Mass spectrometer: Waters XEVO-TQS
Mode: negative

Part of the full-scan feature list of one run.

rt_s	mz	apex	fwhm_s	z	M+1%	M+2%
141	514.083	1.4e7	12	-	-	-
141	514.467	1.3e7	12	-	-	-
141	514.531	1.2e7	10	-	-	-
141	514.275	1.2e7	12	-	-	-
285	293.128	1.4e7	6	-	-	-
285	292.872	1.3e7	6	-	-	-
285	293.000	1.2e7	6	-	-	-
345	295.113	1.8e7	12	-	-	-
345	295.049	1.7e7	10	-	-	-
345	295.369	1.5e7	12	-	-	-
345	295.433	1.2e7	10	-	-	-
347	294.985	1.6e7	14	-	-	-
347	295.177	1.6e7	12	-	-	-
347	295.241	1.5e7	10	-	-	-
347	294.857	1.4e7	10	-	-	-
347	295.305	1.4e7	12	-	-	-
347	294.921	1.3e7	14	-	-	-
367	296.970	1.3e8	12	-	-	-
367	297.162	1.3e8	12	-	-	-
367	297.226	1.3e8	12	-	-	-
367	297.290	1.3e8	12	-	-	-
367	297.354	1.3e8	12	-	-	-
367	297.034	1.3e8	12	-	-	-
367	297.418	1.3e8	12	-	-	-
367	297.482	1.3e8	10	-	-	-
367	297.546	1.3e8	10	-	-	-
367	297.098	1.3e8	12	-	-	-
367	296.906	1.3e8	12	-	-	-
367	296.777	1.3e8	12	-	-	-
367	296.713	1.3e8	12	-	-	-
367	296.649	1.3e8	12	-	-	-
367	296.841	1.3e8	12	-	-	-
367	296.585	1.3e8	10	-	-	-
367	297.610	1.2e8	10	-	-	-
367	297.674	1.0e8	8	-	-	-
367	298.058	9.9e7	8	-	-	-
367	298.186	9.2e7	8	-	-	-
367	297.930	9.0e7	8	-	-	-
367	298.250	8.6e7	10	-	-	-
367	298.314	8.6e7	10	-	-	-
367	298.122	8.6e7	10	-	-	-
367	297.994	8.6e7	10	-	-	-
367	297.866	8.4e7	8	-	-	-
367	297.738	8.2e7	8	-	-	-
367	298.378	7.7e7	8	-	-	-
367	297.802	7.4e7	8	-	-	-
367	298.442	6.8e7	10	-	-	-
367	298.506	5.4e7	8	-	-	-
367	299.211	3.9e7	8	-	-	-
367	299.147	3.8e7	8	-	-	-
367	299.083	3.8e7	8	-	-	-
367	296.521	3.8e7	8	-	-	-
367	299.019	3.7e7	8	-	-	-
367	299.275	3.6e7	8	-	-	-
367	298.954	3.5e7	8	-	-	-
367	299.339	3.5e7	8	-	-	-
367	298.890	3.4e7	8	-	-	-
367	299.403	3.3e7	8	-	-	-
367	298.570	3.2e7	8	-	-	-
367	298.634	3.0e7	10	-	-	-
367	298.762	2.8e7	10	-	-	-
367	298.826	2.8e7	8	-	-	-
367	299.467	2.7e7	10	-	-	-
367	298.698	2.7e7	8	-	-	-
367	299.531	1.7e7	8	-	-	-
367	299.595	1.2e7	8	-	-	-
373	323.286	1.5e7	12	-	-	-
373	323.222	1.3e7	12	-	-	-
375	323.030	1.3e7	16	-	-	-
377	234.666	1.9e7	12	-	-	-
377	230.696	1.6e7	10	-	-	-
377	233.130	1.5e7	10	-	-	-
377	230.440	1.3e7	10	-	-	-
377	323.158	1.2e7	18	-	-	-
377	323.094	1.2e7	16	-	-	-
379	310.672	1.3e8	18	-	-	-
379	310.608	1.3e8	12	-	-	-
379	312.081	1.3e8	8	-	-	-
379	312.209	1.3e8	8	-	-	-
379	311.889	1.3e8	8	-	-	-
379	311.825	1.3e8	8	-	-	-
379	312.337	1.3e8	8	-	-	-
379	311.953	1.3e8	8	-	-	-
379	311.761	1.3e8	10	-	-	-
379	312.401	1.3e8	8	-	-	-
379	312.465	1.2e8	8	-	-	-
379	312.529	1.1e8	6	-	-	-
379	312.593	8.3e7	6	-	-	-
379	310.544	8.2e7	10	-	-	-
379	312.657	6.9e7	8	-	-	-
379	313.041	6.4e7	8	-	-	-
379	313.169	6.2e7	8	-	-	-
379	313.105	6.1e7	8	-	-	-
379	313.297	5.8e7	8	-	-	-
379	313.233	5.8e7	10	-	-	-
379	312.721	5.7e7	10	-	-	-
379	313.361	5.7e7	10	-	-	-
379	312.849	5.3e7	8	-	-	-
379	312.913	5.3e7	8	-	-	-
379	312.785	5.3e7	8	-	-	-
379	312.977	5.3e7	8	-	-	-
379	313.425	4.8e7	8	-	-	-
379	313.489	4.7e7	6	-	-	-
379	313.553	2.9e7	10	-	-	-
379	232.361	2.0e7	10	-	-	-
379	313.617	1.8e7	8	-	-	-
379	313.681	1.4e7	10	-	-	-
379	314.386	1.3e7	12	-	-	-
379	645.199	1.2e7	6	-	-	-
381	311.248	1.3e8	20	-	-	-
381	311.184	1.3e8	20	-	-	-
381	311.312	1.3e8	20	-	-	-
381	311.120	1.3e8	20	-	-	-
381	310.992	1.3e8	20	-	-	-
381	310.928	1.3e8	20	-	-	-
381	310.864	1.3e8	20	-	-	-
381	310.800	1.3e8	20	-	-	-
381	311.056	1.3e8	20	-	-	-
381	311.376	1.3e8	20	-	-	-
381	311.697	1.3e8	10	-	-	-
381	311.632	1.3e8	12	-	-	-
381	311.568	1.3e8	12	-	-	-
381	311.504	1.3e8	18	-	-	-
381	311.440	1.3e8	20	-	-	-
381	310.736	1.3e8	18	-	-	-
381	312.145	1.3e8	10	-	-	-
381	312.273	1.3e8	8	-	-	-
381	312.017	1.3e8	10	-	-	-
381	440.583	1.6e7	8	-	-	-
381	409.211	1.4e7	8	-	-	-
381	409.019	1.3e7	10	-	-	-
381	313.745	1.2e7	8	-	-	-
383	440.968	2.9e7	12	-	-	-
383	441.160	2.8e7	10	-	-	-
383	441.032	2.8e7	10	-	-	-
383	146.809	1.7e7	14	-	-	-
383	147.130	1.7e7	14	-	-	-
383	146.937	1.7e7	14	-	-	-
383	147.001	1.6e7	12	-	-	-
383	146.745	1.5e7	20	-	-	-
383	146.553	1.3e7	16	-	-	-
385	174.858	1.0e8	14	-	-	-
385	174.794	9.6e7	16	-	-	-
385	174.922	9.3e7	16	-	-	-
385	174.986	9.1e7	16	-	-	-
385	175.050	9.0e7	16	-	-	-
385	174.730	8.6e7	16	-	-	-
385	174.666	8.6e7	14	-	-	-
385	175.114	8.4e7	14	-	-	-
385	174.602	8.1e7	16	-	-	-
385	175.178	7.8e7	16	-	-	-
385	174.538	7.4e7	14	-	-	-
385	175.242	6.5e7	14	-	-	-
385	174.474	6.4e7	16	-	-	-
385	175.306	4.4e7	18	-	-	-
385	174.409	4.4e7	16	-	-	-
385	441.288	3.2e7	10	-	-	-
385	304.845	3.1e7	10	-	-	-
385	304.781	3.1e7	10	-	-	-
385	441.224	3.0e7	10	-	-	-
385	304.717	3.0e7	10	-	-	-
385	304.909	3.0e7	10	-	-	-
385	305.101	2.9e7	10	-	-	-
385	441.352	2.9e7	10	-	-	-
385	441.096	2.9e7	10	-	-	-
385	440.840	2.8e7	8	-	-	-
385	304.973	2.8e7	10	-	-	-
385	304.653	2.8e7	10	-	-	-
385	305.037	2.7e7	10	-	-	-
385	440.904	2.6e7	10	-	-	-
385	440.711	2.6e7	10	-	-	-
385	441.416	2.6e7	10	-	-	-
385	304.589	2.5e7	10	-	-	-
385	175.370	2.4e7	16	-	-	-
385	440.776	2.4e7	10	-	-	-
385	304.525	2.3e7	10	-	-	-
385	305.165	2.2e7	10	-	-	-
385	441.480	2.1e7	10	-	-	-
385	304.461	2.0e7	10	-	-	-
385	305.229	1.9e7	10	-	-	-
385	441.544	1.8e7	8	-	-	-
385	440.648	1.6e7	8	-	-	-
385	304.397	1.5e7	10	-	-	-
385	146.681	1.5e7	16	-	-	-
385	305.294	1.4e7	8	-	-	-
385	146.617	1.2e7	16	-	-	-
385	147.194	1.2e7	14	-	-	-
385	440.519	1.2e7	8	-	-	-
387	146.873	1.7e7	16	-	-	-
387	147.065	1.5e7	14	-	-	-
394	326.167	1.3e8	12	-	-	-
394	326.103	1.3e8	12	-	-	-
394	326.487	1.3e8	10	-	-	-
394	326.423	1.3e8	12	-	-	-
394	326.359	1.3e8	12	-	-	-
394	326.295	1.3e8	12	-	-	-
394	326.231	1.3e8	12	-	-	-
394	324.823	1.3e8	18	-	-	-
394	324.887	1.3e8	18	-	-	-
394	324.951	1.3e8	18	-	-	-
394	325.015	1.3e8	20	-	-	-
394	325.143	1.3e8	20	-	-	-
394	325.335	1.3e8	22	-	-	-
394	325.207	1.3e8	22	-	-	-
394	325.271	1.3e8	22	-	-	-
394	325.079	1.3e8	22	-	-	-
394	324.759	1.3e8	16	-	-	-
394	326.039	1.3e8	12	-	-	-
394	325.975	1.3e8	12	-	-	-
394	325.911	1.3e8	12	-	-	-
394	325.847	1.3e8	12	-	-	-
394	325.783	1.3e8	12	-	-	-
394	325.719	1.3e8	12	-	-	-
394	325.655	1.3e8	12	-	-	-
394	325.591	1.3e8	14	-	-	-
394	325.527	1.3e8	16	-	-	-
394	324.630	1.3e8	12	-	-	-
394	324.695	1.3e8	16	-	-	-
394	325.463	1.3e8	18	-	-	-
394	325.399	1.3e8	18	-	-	-
394	326.551	1.3e8	10	-	-	-
394	326.615	1.1e8	8	-	-	-
394	324.566	1.1e8	12	-	-	-
394	326.679	9.2e7	8	-	-	-
394	327.064	8.8e7	8	-	-	-
394	327.256	8.6e7	8	-	-	-
394	327.320	8.5e7	8	-	-	-
394	327.192	8.4e7	10	-	-	-
394	327.000	8.2e7	8	-	-	-
394	327.128	8.2e7	8	-	-	-
394	326.936	7.9e7	8	-	-	-
394	327.384	7.5e7	10	-	-	-
394	326.871	7.3e7	8	-	-	-
394	326.743	7.1e7	10	-	-	-
394	327.448	6.8e7	8	-	-	-
394	326.807	6.8e7	10	-	-	-
394	327.512	5.0e7	12	-	-	-
394	327.576	4.0e7	8	-	-	-
394	455.053	4.0e7	10	-	-	-
394	454.989	3.9e7	10	-	-	-
394	455.117	3.9e7	10	-	-	-
394	455.309	3.4e7	8	-	-	-
394	455.245	3.4e7	10	-	-	-
394	454.925	3.3e7	10	-	-	-
394	454.861	3.3e7	8	-	-	-
394	455.181	3.3e7	10	-	-	-
394	454.797	3.3e7	8	-	-	-
394	454.733	3.2e7	10	-	-	-
394	423.169	3.1e7	14	-	-	-
394	422.912	2.8e7	12	-	-	-
394	422.976	2.8e7	12	-	-	-
394	455.373	2.7e7	10	-	-	-
394	422.848	2.7e7	12	-	-	-
394	422.784	2.6e7	12	-	-	-
394	454.669	2.6e7	10	-	-	-
394	455.437	2.6e7	10	-	-	-
394	327.640	2.6e7	8	-	-	-
394	425.153	2.5e7	10	-	-	-
394	425.217	2.5e7	14	-	-	-
394	425.089	2.4e7	14	-	-	-
394	425.025	2.4e7	14	-	-	-
394	455.501	2.3e7	8	-	-	-
394	422.656	2.2e7	12	-	-	-
394	425.281	2.2e7	14	-	-	-
394	424.641	1.9e7	10	-	-	-
394	454.605	1.9e7	10	-	-	-
394	455.565	1.8e7	10	-	-	-
394	327.704	1.6e7	10	-	-	-
394	328.088	1.5e7	14	-	-	-
394	425.409	1.5e7	10	-	-	-
394	328.216	1.4e7	8	-	-	-
394	327.960	1.4e7	6	-	-	-
394	455.629	1.3e7	10	-	-	-
394	328.152	1.3e7	10	-	-	-
394	454.541	1.3e7	8	-	-	-
394	328.472	1.3e7	8	-	-	-
394	327.832	1.2e7	8	-	-	-
394	327.768	1.2e7	6	-	-	-
396	324.502	2.1e7	10	-	-	-
408	339.549	1.3e8	12	-	-	-
408	339.293	1.3e8	16	-	-	-
408	339.357	1.3e8	16	-	-	-
408	339.485	1.3e8	14	-	-	-
408	339.421	1.3e8	16	-	-	-
408	339.613	1.3e8	12	-	-	-
408	339.677	1.3e8	12	-	-	-
408	339.037	1.3e8	16	-	-	-
408	338.909	1.3e8	16	-	-	-
408	338.845	1.3e8	14	-	-	-
408	338.781	1.3e8	14	-	-	-
408	338.717	1.3e8	12	-	-	-
408	338.653	1.3e8	12	-	-	-
408	338.973	1.3e8	16	-	-	-
408	339.229	1.3e8	16	-	-	-
408	339.165	1.3e8	16	-	-	-
408	339.101	1.3e8	16	-	-	-
408	340.126	1.3e8	10	-	-	-
408	340.254	1.2e8	10	-	-	-
408	340.189	1.2e8	10	-	-	-
408	339.741	1.2e8	10	-	-	-
408	340.061	1.2e8	10	-	-	-
408	340.318	1.2e8	10	-	-	-
408	339.997	1.2e8	10	-	-	-
408	339.805	1.1e8	10	-	-	-
408	340.382	1.1e8	10	-	-	-
408	339.933	1.1e8	10	-	-	-
408	339.869	1.1e8	10	-	-	-
408	340.446	1.0e8	12	-	-	-
408	340.510	8.7e7	12	-	-	-
408	338.589	7.9e7	12	-	-	-
408	340.574	7.7e7	10	-	-	-
408	340.638	5.7e7	10	-	-	-
408	341.214	4.6e7	10	-	-	-
408	340.702	4.5e7	10	-	-	-
408	340.958	4.4e7	10	-	-	-
408	341.342	4.3e7	10	-	-	-
408	341.150	4.3e7	10	-	-	-
408	341.086	4.0e7	10	-	-	-
408	340.766	4.0e7	10	-	-	-
408	341.278	3.8e7	12	-	-	-
408	341.022	3.8e7	12	-	-	-
408	340.894	3.7e7	12	-	-	-
408	341.406	3.7e7	10	-	-	-
408	341.470	3.6e7	10	-	-	-
408	340.830	3.6e7	10	-	-	-
408	341.534	2.8e7	8	-	-	-
408	341.598	2.2e7	8	-	-	-
408	469.266	1.4e7	10	-	-	-
408	468.946	1.4e7	10	-	-	-
408	469.010	1.4e7	10	-	-	-
408	469.138	1.3e7	12	-	-	-
408	469.074	1.2e7	10	-	-	-
408	469.330	1.2e7	14	-	-	-
408	468.882	1.2e7	8	-	-	-
412	134.834	4.0e7	116	-	-	-
412	234.987	2.4e7	33	-	-	-
412	230.953	1.4e7	86	-	-	-
414	234.731	2.2e7	84	-	-	-
414	234.474	2.1e7	86	-	-	-
414	234.282	1.4e7	73	-	-	-
416	232.681	3.3e7	35	-	-	-
416	232.617	3.1e7	84	-	-	-
416	232.553	2.7e7	84	-	-	-
416	232.489	2.5e7	82	-	-	-
416	234.602	2.5e7	33	-	-	-
416	234.795	2.2e7	90	-	-	-
416	234.538	2.2e7	33	-	-	-
416	234.859	2.2e7	90	-	-	-
416	232.361	2.1e7	84	-	-	-
416	234.410	1.8e7	35	-	-	-
416	230.440	1.3e7	86	-	-	-
418	232.745	3.2e7	33	-	-	-
418	234.666	2.4e7	73	-	-	-
418	233.130	1.7e7	98	-	-	-
420	232.809	3.1e7	37	-	-	-
420	233.002	2.6e7	86	-	-	-
420	233.066	2.6e7	33	-	-	-
420	232.233	1.3e7	86	-	-	-
422	234.923	2.1e7	84	-	-	-
422	234.346	1.8e7	86	-	-	-
422	253.748	1.5e7	18	-	-	-
424	235.115	1.3e7	82	-	-	-
426	232.874	3.2e7	75	-	-	-
426	232.425	2.4e7	84	-	-	-
426	230.824	1.8e7	73	-	-	-
426	230.696	1.7e7	94	-	-	-
426	230.376	1.3e7	92	-	-	-
428	232.297	2.0e7	88	-	-	-
428	230.760	1.8e7	77	-	-	-
428	230.504	1.7e7	82	-	-	-
428	231.017	1.6e7	35	-	-	-
428	230.888	1.6e7	37	-	-	-
428	230.568	1.6e7	84	-	-	-
430	235.051	1.7e7	86	-	-	-
432	230.632	1.6e7	86	-	-	-
432	253.620	1.3e7	88	-	-	-
451	257.910	1.3e7	55	-	-	-
451	257.974	1.2e7	71	-	-	-
451	257.782	1.2e7	80	-	-	-
453	232.938	3.2e7	47	-	-	-
453	257.846	1.3e7	53	-	-	-
453	253.812	1.3e7	63	-	-	-
459	253.684	1.2e7	88	-	-	-
481	255.157	1.3e8	10	-	-	-
481	255.093	1.3e8	6	-	-	-
481	255.029	1.3e8	6	-	-	-
481	254.965	1.3e8	10	-	-	-
481	255.221	1.3e8	8	-	-	-
481	254.837	1.3e8	6	-	-	-
481	254.773	1.3e8	10	-	-	-
481	254.901	1.3e8	6	-	-	-
481	255.541	1.3e8	8	-	-	-
481	255.285	1.3e8	8	-	-	-
481	255.477	1.3e8	8	-	-	-
481	255.413	1.3e8	8	-	-	-
481	255.349	1.3e8	8	-	-	-
481	255.605	1.3e8	8	-	-	-
481	255.669	1.2e8	8	-	-	-
481	255.733	8.0e7	8	-	-	-
481	255.989	7.2e7	8	-	-	-
